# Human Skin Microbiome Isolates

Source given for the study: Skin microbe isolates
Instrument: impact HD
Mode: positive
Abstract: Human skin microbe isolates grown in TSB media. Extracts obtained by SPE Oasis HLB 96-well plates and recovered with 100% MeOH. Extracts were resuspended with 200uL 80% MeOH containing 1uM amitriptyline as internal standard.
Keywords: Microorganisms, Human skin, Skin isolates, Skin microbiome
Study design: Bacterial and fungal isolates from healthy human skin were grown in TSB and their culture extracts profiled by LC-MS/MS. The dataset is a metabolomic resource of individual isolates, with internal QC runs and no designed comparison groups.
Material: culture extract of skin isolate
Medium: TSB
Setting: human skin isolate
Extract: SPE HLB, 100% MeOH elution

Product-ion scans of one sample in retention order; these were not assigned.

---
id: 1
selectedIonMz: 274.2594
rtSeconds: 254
MZ: [70.028, 71.050, 88.042, 95.056, 105.042, 106.058, 117.039, 130.972, 148.988, 166.999, 191.062, 256.247, 274.259]
y: [99, 45, 170, 70, 46, 132, 45, 73, 75, 56, 60, 206, 999]

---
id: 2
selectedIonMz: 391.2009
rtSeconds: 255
MZ: [84.011, 84.047, 91.022, 98.944, 109.071, 110.041, 120.053, 130.972, 136.051, 145.074, 148.989, 155.058, 171.056, 173.035, 197.103, 217.077, 234.136, 239.994, 247.070, 254.137, 258.006, 389.214, 391.201]
y: [13, 24, 12, 14, 14, 23, 16, 20, 12, 14, 13, 16, 15, 13, 22, 13, 13, 102, 12, 14, 83, 82, 999]

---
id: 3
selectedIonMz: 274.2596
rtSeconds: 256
MZ: [70.029, 88.042, 98.943, 102.062, 105.041, 110.043, 111.997, 130.974, 140.023, 148.985, 179.082, 204.074, 230.230, 235.152, 256.247, 274.260]
y: [83, 168, 52, 52, 49, 70, 71, 128, 77, 92, 50, 49, 60, 106, 310, 999]

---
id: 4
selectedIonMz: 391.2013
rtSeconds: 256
MZ: [84.046, 86.025, 110.041, 110.070, 116.042, 120.051, 129.076, 130.974, 148.990, 157.076, 169.107, 177.104, 197.110, 209.044, 211.123, 239.994, 258.007, 373.171, 389.209, 391.199]
y: [36, 38, 57, 24, 41, 23, 64, 54, 53, 31, 32, 28, 80, 34, 29, 95, 61, 28, 167, 999]

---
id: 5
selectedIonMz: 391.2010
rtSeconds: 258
MZ: [70.027, 86.063, 91.023, 110.042, 114.026, 115.055, 127.058, 130.974, 134.968, 185.081, 205.022, 209.041, 239.992, 245.112, 258.011, 269.107, 351.134, 389.212, 391.201]
y: [42, 55, 47, 56, 32, 39, 41, 51, 31, 35, 42, 33, 100, 35, 54, 32, 31, 281, 999]

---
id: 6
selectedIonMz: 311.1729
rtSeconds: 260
MZ: [83.015, 93.036, 95.055, 110.040, 111.013, 125.033, 130.972, 135.090, 148.989, 149.071, 153.029, 163.088, 181.101, 185.057, 191.086, 200.142, 209.098, 210.100, 211.104, 237.094, 250.200, 309.115]
y: [51, 42, 68, 65, 118, 81, 72, 41, 48, 46, 222, 47, 112, 43, 114, 47, 999, 76, 59, 156, 44, 104]

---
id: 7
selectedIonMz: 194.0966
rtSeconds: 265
MZ: [70.029, 79.019, 92.987, 98.029, 107.042, 111.998, 124.083, 134.033, 135.037, 141.111, 150.030, 151.038, 154.048, 164.047, 166.064, 169.110, 179.072, 194.095]
y: [111, 47, 43, 98, 41, 41, 105, 890, 64, 49, 285, 999, 203, 69, 180, 105, 167, 43]

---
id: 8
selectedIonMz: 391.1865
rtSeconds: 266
MZ: [154.992, 211.059, 212.063, 227.055, 303.095, 318.116, 319.119, 335.121, 336.127, 359.159, 360.161, 361.161, 374.182, 375.185, 376.187, 391.186]
y: [48, 250, 43, 79, 40, 100, 45, 227, 39, 400, 125, 32, 794, 275, 52, 999]

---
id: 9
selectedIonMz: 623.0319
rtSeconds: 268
MZ: [269.923, 274.918, 287.933, 289.930, 290.915, 291.925, 311.935, 329.946, 331.943, 333.938, 349.955, 351.950, 353.946, 373.955, 393.963, 395.959, 413.970, 415.965, 455.982, 457.978, 475.989, 477.985, 478.984, 540.004, 541.005, 558.015, 623.031]
y: [41, 40, 51, 86, 49, 42, 42, 54, 140, 51, 48, 103, 53, 46, 271, 50, 154, 140, 224, 65, 233, 391, 41, 999, 101, 325, 834]

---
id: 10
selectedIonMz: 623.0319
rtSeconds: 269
MZ: [269.922, 287.933, 289.931, 290.913, 291.925, 329.946, 331.943, 351.950, 353.946, 373.955, 393.963, 395.959, 413.970, 415.965, 455.983, 457.978, 475.990, 477.984, 540.004, 541.007, 558.015, 623.031]
y: [52, 45, 76, 52, 47, 46, 137, 103, 44, 52, 253, 54, 162, 146, 203, 61, 241, 364, 999, 95, 333, 779]

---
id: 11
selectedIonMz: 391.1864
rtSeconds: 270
MZ: [86.064, 110.040, 126.995, 148.987, 154.991, 211.060, 212.064, 227.055, 228.063, 318.117, 335.123, 336.124, 359.157, 360.159, 374.181, 375.187, 376.189, 389.215, 391.185]
y: [60, 68, 46, 42, 49, 340, 74, 54, 44, 144, 194, 59, 599, 138, 999, 224, 88, 60, 881]

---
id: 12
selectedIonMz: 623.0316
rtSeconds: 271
MZ: [269.922, 287.934, 289.930, 291.926, 311.935, 329.948, 331.943, 333.938, 351.950, 353.946, 393.963, 413.970, 415.965, 455.982, 457.979, 475.990, 477.984, 478.983, 540.004, 541.004, 558.015, 623.032]
y: [53, 43, 70, 44, 45, 45, 137, 43, 83, 45, 229, 148, 132, 204, 74, 232, 407, 47, 999, 79, 310, 757]

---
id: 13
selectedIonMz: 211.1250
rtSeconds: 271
MZ: [70.029, 72.009, 86.063, 92.987, 98.028, 99.032, 110.030, 111.998, 114.061, 126.013, 127.061, 130.974, 138.101, 148.988, 153.041, 154.048, 155.132, 166.099, 183.127, 194.096, 211.126]
y: [612, 52, 301, 106, 695, 55, 158, 87, 372, 67, 107, 126, 699, 99, 89, 999, 174, 50, 304, 145, 419]

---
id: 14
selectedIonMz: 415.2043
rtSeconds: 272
MZ: [91.022, 107.055, 119.057, 120.060, 135.053]
y: [50, 96, 999, 115, 150]

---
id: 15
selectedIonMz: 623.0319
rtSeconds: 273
MZ: [125.964, 269.922, 289.928, 290.914, 291.925, 331.944, 351.950, 353.945, 373.956, 393.963, 395.958, 413.970, 415.965, 455.983, 457.976, 475.988, 477.985, 540.004, 541.007, 558.014, 623.031]
y: [40, 44, 73, 41, 40, 125, 85, 54, 43, 244, 40, 168, 132, 181, 72, 231, 382, 999, 84, 326, 850]

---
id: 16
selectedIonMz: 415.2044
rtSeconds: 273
MZ: [91.021, 107.055, 119.057, 120.061, 135.053]
y: [59, 112, 999, 121, 129]

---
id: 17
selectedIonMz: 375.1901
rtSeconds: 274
MZ: [154.992, 179.030, 195.063, 211.059, 302.121, 319.124, 343.163, 344.166, 358.187, 359.190, 360.187, 375.190]
y: [48, 80, 46, 191, 71, 117, 639, 176, 986, 281, 62, 999]

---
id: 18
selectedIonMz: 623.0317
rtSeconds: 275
MZ: [269.922, 274.917, 287.935, 289.930, 290.914, 331.943, 351.949, 353.945, 393.962, 395.958, 413.970, 415.965, 455.981, 457.977, 475.989, 477.985, 540.003, 541.005, 558.015, 623.031]
y: [59, 41, 46, 83, 42, 107, 95, 53, 245, 44, 163, 131, 219, 57, 229, 423, 999, 95, 298, 896]

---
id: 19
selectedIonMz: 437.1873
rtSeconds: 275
MZ: [358.186, 375.188, 397.172, 398.176, 399.169, 415.182, 416.188, 421.181, 437.187]
y: [65, 160, 999, 218, 55, 225, 54, 67, 807]

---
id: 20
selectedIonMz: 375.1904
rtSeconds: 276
MZ: [154.991, 179.030, 195.063, 211.059, 287.096, 302.121, 319.124, 343.163, 344.166, 358.187, 359.190, 360.186, 375.190]
y: [49, 104, 58, 192, 43, 80, 108, 709, 216, 999, 288, 64, 905]

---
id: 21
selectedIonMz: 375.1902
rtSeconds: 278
MZ: [154.991, 179.031, 195.063, 211.059, 302.121, 319.124, 343.163, 344.166, 345.163, 358.187, 359.190, 360.187, 375.190]
y: [52, 105, 55, 205, 67, 104, 734, 208, 45, 999, 283, 63, 899]

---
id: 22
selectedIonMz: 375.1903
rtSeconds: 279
MZ: [130.974, 148.987, 154.991, 179.031, 194.054, 195.063, 211.059, 287.095, 302.121, 319.125, 343.163, 344.166, 345.164, 358.187, 359.190, 360.187, 375.190]
y: [59, 44, 65, 105, 53, 67, 183, 49, 100, 81, 723, 289, 55, 999, 279, 66, 828]

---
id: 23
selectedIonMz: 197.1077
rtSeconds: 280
MZ: [70.029, 72.043, 91.019, 98.028, 98.943, 100.043, 121.001, 124.084, 125.090, 127.058, 153.042, 154.049, 155.054, 169.111, 195.092, 197.107]
y: [453, 69, 59, 590, 115, 85, 79, 391, 51, 62, 205, 999, 80, 305, 70, 334]

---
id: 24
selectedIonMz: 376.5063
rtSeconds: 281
MZ: [70.029, 120.053, 129.075, 130.973, 148.986, 154.990, 167.000, 175.093, 179.033, 183.130, 189.065, 205.029, 211.060, 211.123, 215.094, 223.031, 251.127, 263.120, 302.121, 318.230, 319.126, 343.161, 358.187, 359.193]
y: [92, 165, 263, 383, 475, 87, 226, 76, 73, 67, 72, 71, 220, 102, 61, 482, 77, 86, 99, 244, 162, 239, 999, 258]

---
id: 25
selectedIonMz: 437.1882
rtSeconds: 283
MZ: [70.029, 84.011, 84.047, 86.029, 110.042, 120.051, 127.059, 129.076, 130.973, 133.076, 136.048, 171.050, 183.125, 197.106, 203.164, 217.117, 226.134, 229.135, 230.145, 303.107, 355.196, 437.184]
y: [88, 64, 77, 59, 149, 92, 112, 67, 111, 55, 97, 55, 154, 72, 74, 69, 55, 66, 82, 196, 62, 999]

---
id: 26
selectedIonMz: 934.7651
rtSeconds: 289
MZ: [86.063, 120.051, 127.022, 143.092, 150.983, 155.021, 158.072, 166.063, 172.048, 173.049, 185.107, 186.110, 189.066, 189.102, 198.068, 213.104, 215.095, 217.063, 225.077, 226.065, 243.092, 244.095, 253.100, 269.109, 270.127, 271.113, 274.089, 288.142, 297.108, 298.112, 314.133, 318.132, 400.119, 417.150, 516.232, 928.754]
y: [282, 92, 292, 96, 98, 274, 70, 82, 923, 114, 999, 93, 164, 738, 106, 585, 79, 146, 66, 108, 752, 106, 88, 190, 65, 244, 162, 385, 170, 101, 198, 60, 137, 94, 59, 60]

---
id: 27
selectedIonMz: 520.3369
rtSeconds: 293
MZ: [86.064, 104.076, 124.973, 129.073, 184.052, 185.057, 195.066, 339.278, 520.333]
y: [50, 191, 63, 57, 999, 62, 55, 87, 120]

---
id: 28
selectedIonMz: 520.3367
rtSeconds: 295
MZ: [70.030, 84.011, 86.063, 104.077, 110.041, 120.054, 124.973, 129.074, 130.976, 135.057, 167.000, 169.071, 184.051, 185.056, 243.121, 259.159, 339.279, 502.327, 517.311, 520.333]
y: [103, 55, 112, 161, 78, 67, 82, 73, 160, 55, 92, 64, 999, 100, 64, 59, 109, 65, 70, 119]

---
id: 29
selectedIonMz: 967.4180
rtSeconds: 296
MZ: [120.053, 132.053, 134.035, 187.065, 199.063, 216.094, 238.106, 244.091, 245.093, 264.088, 281.114, 282.118, 309.111, 310.114, 343.166, 414.204, 440.212, 441.215]
y: [56, 126, 51, 127, 41, 212, 83, 661, 106, 57, 781, 154, 999, 156, 131, 47, 315, 121]

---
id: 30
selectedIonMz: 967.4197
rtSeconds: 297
MZ: [117.038, 120.052, 132.053, 134.033, 150.986, 187.065, 199.062, 216.095, 226.100, 238.109, 244.090, 245.097, 246.095, 264.087, 281.114, 282.117, 283.119, 309.112, 310.113, 343.163, 360.181, 440.211, 441.212, 473.281, 967.408]
y: [44, 79, 154, 104, 92, 102, 50, 249, 43, 77, 686, 111, 49, 112, 868, 178, 67, 999, 234, 192, 92, 380, 94, 84, 49]

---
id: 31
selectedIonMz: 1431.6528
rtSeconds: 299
MZ: [211.052, 244.091, 281.115, 282.117, 309.111, 310.114, 343.165, 376.143, 440.213, 441.214, 442.225, 487.179, 536.213, 616.290, 667.309]
y: [128, 42, 255, 67, 880, 141, 52, 45, 999, 298, 46, 41, 48, 44, 48]

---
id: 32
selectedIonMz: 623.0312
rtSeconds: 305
MZ: [269.922, 287.934, 289.930, 290.915, 311.936, 329.947, 331.943, 333.939, 351.950, 353.947, 373.954, 393.962, 395.959, 413.970, 415.965, 455.982, 457.979, 475.989, 477.985, 540.004, 541.007, 558.014, 623.031]
y: [52, 55, 76, 47, 44, 54, 134, 46, 109, 44, 59, 260, 47, 176, 145, 225, 82, 255, 401, 999, 92, 348, 752]

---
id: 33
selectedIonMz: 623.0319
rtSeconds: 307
MZ: [125.963, 269.922, 287.934, 289.930, 290.912, 291.926, 329.947, 331.942, 333.939, 351.950, 353.947, 373.953, 393.963, 395.958, 413.970, 415.966, 455.983, 457.977, 475.989, 477.985, 540.004, 541.007, 558.014, 623.032]
y: [42, 60, 41, 93, 44, 42, 45, 137, 46, 97, 41, 46, 260, 48, 150, 130, 232, 63, 252, 377, 999, 91, 324, 718]

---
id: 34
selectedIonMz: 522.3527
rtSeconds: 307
MZ: [70.029, 86.064, 104.075, 124.970, 129.074, 148.988, 155.058, 166.996, 171.050, 184.052, 185.055, 211.132, 504.334, 519.333, 522.356]
y: [49, 97, 224, 88, 64, 71, 54, 75, 74, 999, 51, 53, 64, 58, 75]

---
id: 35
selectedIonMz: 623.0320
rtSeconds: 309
MZ: [269.922, 287.934, 289.929, 290.914, 291.925, 331.943, 333.937, 351.950, 352.935, 373.954, 391.967, 393.962, 395.959, 413.971, 415.966, 455.983, 457.979, 475.989, 477.985, 540.003, 541.005, 558.014, 623.031]
y: [58, 49, 77, 55, 42, 128, 44, 95, 41, 44, 42, 250, 50, 171, 150, 202, 61, 227, 394, 999, 90, 311, 745]

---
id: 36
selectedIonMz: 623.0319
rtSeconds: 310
MZ: [125.963, 245.920, 269.921, 274.917, 287.934, 289.930, 290.914, 309.939, 329.947, 331.943, 333.937, 351.951, 353.947, 373.956, 391.968, 393.963, 395.959, 413.969, 415.966, 455.983, 457.979, 475.989, 477.984, 540.003, 541.007, 558.015, 623.032]
y: [46, 42, 56, 42, 53, 76, 53, 46, 45, 144, 54, 100, 57, 53, 40, 269, 52, 167, 149, 200, 74, 249, 397, 999, 85, 343, 756]

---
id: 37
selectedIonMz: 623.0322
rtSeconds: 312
MZ: [269.923, 287.934, 289.930, 290.914, 329.948, 331.942, 333.939, 351.950, 353.945, 373.956, 391.968, 393.963, 413.970, 415.965, 455.982, 457.980, 475.989, 477.985, 540.004, 541.007, 558.016, 623.031]
y: [52, 51, 88, 50, 49, 137, 52, 96, 49, 43, 40, 241, 169, 147, 207, 66, 217, 391, 999, 76, 301, 740]

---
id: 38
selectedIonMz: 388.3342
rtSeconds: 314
MZ: [88.041, 114.064, 132.075, 133.077, 150.088, 283.250, 284.252, 388.333]
y: [45, 51, 648, 40, 127, 999, 245, 95]

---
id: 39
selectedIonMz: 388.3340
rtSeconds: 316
MZ: [70.029, 88.042, 132.075, 133.078, 148.987, 150.089, 225.025, 261.058, 283.249, 284.252, 388.331]
y: [74, 62, 872, 84, 42, 63, 60, 61, 999, 263, 147]

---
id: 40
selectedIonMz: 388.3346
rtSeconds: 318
MZ: [70.031, 88.040, 114.063, 120.052, 132.075, 133.078, 148.986, 149.019, 150.088, 167.032, 169.006, 223.044, 224.049, 225.024, 226.025, 227.007, 283.249, 284.253, 285.252, 299.048, 300.053, 388.333]
y: [79, 51, 95, 56, 628, 114, 65, 53, 48, 120, 63, 309, 62, 982, 217, 64, 999, 156, 48, 321, 95, 184]
